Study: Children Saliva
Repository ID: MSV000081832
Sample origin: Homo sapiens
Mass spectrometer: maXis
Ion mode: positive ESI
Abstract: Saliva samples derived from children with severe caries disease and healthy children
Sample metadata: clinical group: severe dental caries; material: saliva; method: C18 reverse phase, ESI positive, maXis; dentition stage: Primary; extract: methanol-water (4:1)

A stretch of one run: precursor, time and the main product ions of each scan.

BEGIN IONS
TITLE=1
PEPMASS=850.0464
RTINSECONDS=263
809.0244 42
807.9990 100
654.0259 14
543.9626 20
420.7855 16
339.8971 13
255.0110 15
248.9205 15
245.9167 15
235.9735 14
END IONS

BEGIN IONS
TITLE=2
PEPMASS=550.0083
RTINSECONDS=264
538.9979 10
538.5061 29
527.9891 11
527.4926 54
526.9966 100
525.9947 11
508.9663 11
320.9183 14
156.9885 10
115.9587 29
END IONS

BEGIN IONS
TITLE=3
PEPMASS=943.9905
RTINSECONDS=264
943.9970 100
842.7740 13
840.4123 13
804.9803 10
689.5618 15
603.3016 12
601.2641 13
426.9145 13
399.1512 11
364.9955 15
END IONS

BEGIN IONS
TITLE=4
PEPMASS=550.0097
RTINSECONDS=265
550.0021 23
538.4970 41
528.0067 13
527.4932 31
526.9933 100
508.9759 11
344.8806 14
321.9276 15
229.9262 12
115.9576 45
END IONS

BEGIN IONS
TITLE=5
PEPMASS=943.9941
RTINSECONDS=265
943.9857 100
897.8419 34
778.5764 40
744.0445 34
491.1242 29
461.0962 30
434.8903 27
403.7876 32
269.0216 28
83.0259 39
END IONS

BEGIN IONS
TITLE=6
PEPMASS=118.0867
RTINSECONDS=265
118.0866 100
118.0578 9
117.9806 6
END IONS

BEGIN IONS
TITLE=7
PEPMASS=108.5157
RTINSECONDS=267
98.0154 36
92.9199 6
87.0023 100
END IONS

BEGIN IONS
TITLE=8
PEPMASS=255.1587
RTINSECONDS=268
255.1617 83
220.1303 7
211.9532 7
207.1033 8
196.1380 13
195.1377 100
187.0243 8
151.1460 14
135.0747 11
109.1023 13
END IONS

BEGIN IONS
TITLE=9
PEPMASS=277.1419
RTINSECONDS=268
277.1381 100
254.8699 17
236.9399 23
220.9610 21
201.1040 27
195.9146 19
195.1176 17
195.0125 13
165.0839 19
111.0098 18
END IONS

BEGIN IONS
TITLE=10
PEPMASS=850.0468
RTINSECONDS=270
850.0550 58
809.0092 19
807.9926 100
781.9690 18
676.0126 17
543.9664 18
480.9925 14
368.9747 15
303.0702 15
224.8828 17
END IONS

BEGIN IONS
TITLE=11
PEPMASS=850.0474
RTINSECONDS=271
850.0484 18
808.9970 30
807.9986 100
605.3890 9
583.9736 12
544.0739 12
476.9948 10
347.9787 11
319.9377 13
250.9298 10
END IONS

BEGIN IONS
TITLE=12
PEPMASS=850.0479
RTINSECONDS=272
850.0529 27
808.9964 25
807.9953 100
805.5253 13
729.1937 14
670.0561 9
655.9656 11
459.3126 9
452.6973 9
320.9125 9
END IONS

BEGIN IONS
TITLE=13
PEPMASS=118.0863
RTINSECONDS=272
118.0845 100
90.9040 11
END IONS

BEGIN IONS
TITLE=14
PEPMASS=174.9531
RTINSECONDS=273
174.9551 16
163.0226 15
158.0015 25
157.0300 26
151.9433 12
133.9295 100
131.9276 15
125.0042 17
115.9554 19
92.9038 20
END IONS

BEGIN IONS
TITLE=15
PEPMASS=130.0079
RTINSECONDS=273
130.0092 100
112.0776 20
102.0348 3
90.9086 30
88.9755 13
END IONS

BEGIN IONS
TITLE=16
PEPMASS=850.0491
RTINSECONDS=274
850.0398 15
809.0015 24
808.0051 100
727.3206 12
711.6838 13
543.9636 13
451.9534 11
412.0617 11
359.9448 12
319.9210 11
END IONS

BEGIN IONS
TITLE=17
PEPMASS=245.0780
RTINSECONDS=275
245.0803 100
227.0014 15
226.1789 13
223.1465 13
221.9964 13
116.9846 16
97.0995 21
END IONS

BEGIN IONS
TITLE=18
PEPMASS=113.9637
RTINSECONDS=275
113.9636 100
103.9544 6
90.9410 6
END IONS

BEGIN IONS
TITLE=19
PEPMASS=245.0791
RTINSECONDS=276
226.0563 72
204.0710 80
204.0050 86
195.9291 71
186.1076 95
163.1500 77
162.9645 100
137.0071 83
113.9611 96
84.9575 78
END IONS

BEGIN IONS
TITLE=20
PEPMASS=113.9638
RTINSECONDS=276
113.9636 100
97.9652 4
96.0176 3
95.9656 6
90.9485 10
END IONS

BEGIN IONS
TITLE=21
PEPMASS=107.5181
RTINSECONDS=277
97.5154 52
95.0089 47
88.5063 100
END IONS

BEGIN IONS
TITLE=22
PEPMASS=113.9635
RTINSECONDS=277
113.9631 100
102.9555 4
100.9434 5
END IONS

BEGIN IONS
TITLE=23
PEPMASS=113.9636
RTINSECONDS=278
113.9633 100
100.9415 3
90.9476 10
END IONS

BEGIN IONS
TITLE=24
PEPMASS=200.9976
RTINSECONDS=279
196.9714 18
178.9584 19
160.9656 29
159.9684 100
159.9440 19
158.9514 22
153.9507 15
130.9627 24
123.0765 16
114.9736 23
END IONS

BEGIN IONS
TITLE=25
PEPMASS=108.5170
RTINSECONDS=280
101.0600 27
99.0021 67
96.0147 17
86.0064 100
81.9368 78
76.9989 75
END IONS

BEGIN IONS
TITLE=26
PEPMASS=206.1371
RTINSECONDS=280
206.1383 100
188.1358 15
187.1130 11
163.9446 15
123.1191 13
END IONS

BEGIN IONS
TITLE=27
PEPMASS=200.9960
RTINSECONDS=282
198.0036 32
180.0807 43
176.9744 35
168.9506 48
160.9662 100
159.9707 38
158.9452 39
115.9830 35
113.9668 30
96.9546 47
END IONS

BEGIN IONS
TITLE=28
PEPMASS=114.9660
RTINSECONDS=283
115.0939 7
114.9640 9
114.0941 17
113.9950 4
113.9633 100
END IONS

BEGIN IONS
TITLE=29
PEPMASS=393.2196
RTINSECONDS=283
347.1525 34
329.1755 100
311.1644 71
283.1512 30
268.8617 43
255.0288 32
249.0817 34
204.1784 36
193.0776 29
146.9717 34
END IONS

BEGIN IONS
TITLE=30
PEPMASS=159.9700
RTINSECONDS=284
159.9662 100
141.9582 12
139.1078 6
119.0326 31
117.9705 13
115.9702 15
113.9611 29
112.9621 10
106.9909 17
97.9683 22
END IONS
